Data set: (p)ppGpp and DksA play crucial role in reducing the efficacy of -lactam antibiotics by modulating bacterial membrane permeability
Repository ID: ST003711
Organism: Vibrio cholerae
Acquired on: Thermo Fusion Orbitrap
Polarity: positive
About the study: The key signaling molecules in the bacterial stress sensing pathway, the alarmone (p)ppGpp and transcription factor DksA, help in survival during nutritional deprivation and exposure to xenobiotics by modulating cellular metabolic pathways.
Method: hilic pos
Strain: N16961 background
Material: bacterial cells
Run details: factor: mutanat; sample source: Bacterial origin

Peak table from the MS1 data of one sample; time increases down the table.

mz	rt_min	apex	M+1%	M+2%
504.7202	6.55	4.9e3	-	-
468.7436	6.58	1.8e4	-	-
370.7850	6.58	1.1e4	-	-
408.7409	6.58	9.9e3	-	-
432.7855	6.58	9.8e3	-	-
116.0820	6.58	9.7e3	-	-
542.6761	6.58	8.9e3	-	-
134.1176	6.58	6.4e3	-	-
180.1594	6.58	5.6e3	-	-
588.7026	6.58	5.3e3	-	-
526.7022	6.58	5.1e3	-	-
196.8779	6.61	6.4e4	-	-
244.1656	6.61	5.5e4	-	-
203.2230	6.61	4.4e4	-	-
254.1612	6.61	3.4e4	-	-
214.8499	6.61	2.4e4	-	-
368.7875	6.61	2.2e4	-	-
406.7433	6.61	2.0e4	-	-
484.7175	6.61	1.2e4	-	-
424.7149	6.61	1.1e4	-	-
386.7588	6.61	9.7e3	-	-
199.2057	6.61	7.6e3	-	-
164.1282	6.61	7.2e3	-	-
544.6737	6.61	6.6e3	-	-
226.1551	6.61	6.1e3	-	-
520.6943	6.61	5.5e3	-	-
232.8546	6.61	5.4e3	-	-
498.6473	6.61	5.4e3	-	-
248.8285	6.61	4.8e3	-	-
129.1023	6.63	3.6e4	-	-
187.1572	6.63	2.8e4	-	-
224.1160	6.63	2.7e4	-	-
127.1231	6.63	2.7e4	-	-
286.7844	6.63	2.2e4	-	-
180.9040	6.63	1.9e4	-	-
384.7613	6.63	1.6e4	-	-
389.2394	6.63	1.1e4	-	-
200.1757	6.63	1.1e4	-	-
272.8080	6.63	9.2e3	-	-
480.6759	6.63	9.0e3	-	-
390.7694	6.63	8.8e3	-	-
352.8136	6.63	8.2e3	-	-
304.1617	6.63	7.6e3	-	-
157.1336	6.63	5.4e3	-	-
226.1802	6.63	4.5e3	-	-
306.2720	6.63	4.5e3	-	-
422.7173	6.66	1.2e4	-	-
139.1482	6.66	8.4e3	-	-
416.9153	6.66	6.0e3	-	-
392.7668	6.66	5.9e3	-	-
496.6499	6.66	5.6e3	-	-
202.1550	6.69	4.5e4	-	-
543.1323	6.69	3.2e4	-	-
131.1315	6.69	2.3e4	-	-
131.0996	6.69	2.2e4	-	-
130.7199	6.69	1.9e4	-	-
131.2054	6.69	1.6e4	-	-
131.1024	6.69	1.3e4	-	-
306.7872	6.69	1.2e4	-	-
308.7845	6.69	9.4e3	-	-
482.6733	6.69	9.4e3	-	-
203.0855	6.69	7.3e3	-	-
131.1356	6.69	6.7e3	-	-
466.6994	6.69	6.4e3	-	-
444.6992	6.69	5.8e3	-	-
170.0965	6.69	5.7e3	-	-
309.2466	6.69	5.7e3	-	-
275.8475	6.69	4.5e3	-	-
169.0738	6.72	4.7e4	-	-
153.0999	6.72	4.1e4	-	-
652.1505	6.72	3.3e4	-	-
161.1285	6.72	2.0e4	-	-
72.0445	6.72	1.1e4	-	-
115.0885	6.72	1.0e4	-	-
257.2476	6.72	7.0e3	-	-
185.1285	6.72	7.0e3	-	-
418.6757	6.72	6.4e3	-	-
276.1554	6.72	5.5e3	-	-
464.7019	6.72	5.5e3	-	-
144.1019	6.72	5.4e3	-	-
323.2986	6.72	5.1e3	-	-
256.2635	6.72	5.1e3	-	-
139.9147	6.72	4.6e3	-	-
123.0918	6.72	4.4e3	-	-
706.0803	6.75	2.9e4	-	-
690.1064	6.75	2.2e4	-	-
99.0918	6.75	1.6e4	-	-
766.1016	6.75	1.4e4	-	-
804.0571	6.75	1.3e4	-	-
470.0473	6.75	8.3e3	-	-
370.7667	6.75	5.7e3	-	-
290.8132	6.75	5.0e3	-	-
500.0578	6.75	4.9e3	-	-
347.1925	6.78	2.1e4	-	-
145.1085	6.78	1.1e4	-	-
194.1468	6.78	1.1e4	-	-
252.1806	6.78	6.8e3	-	-
334.8088	6.78	6.3e3	-	-
198.8760	6.81	1.0e4	-	-
324.7585	6.81	8.4e3	-	-
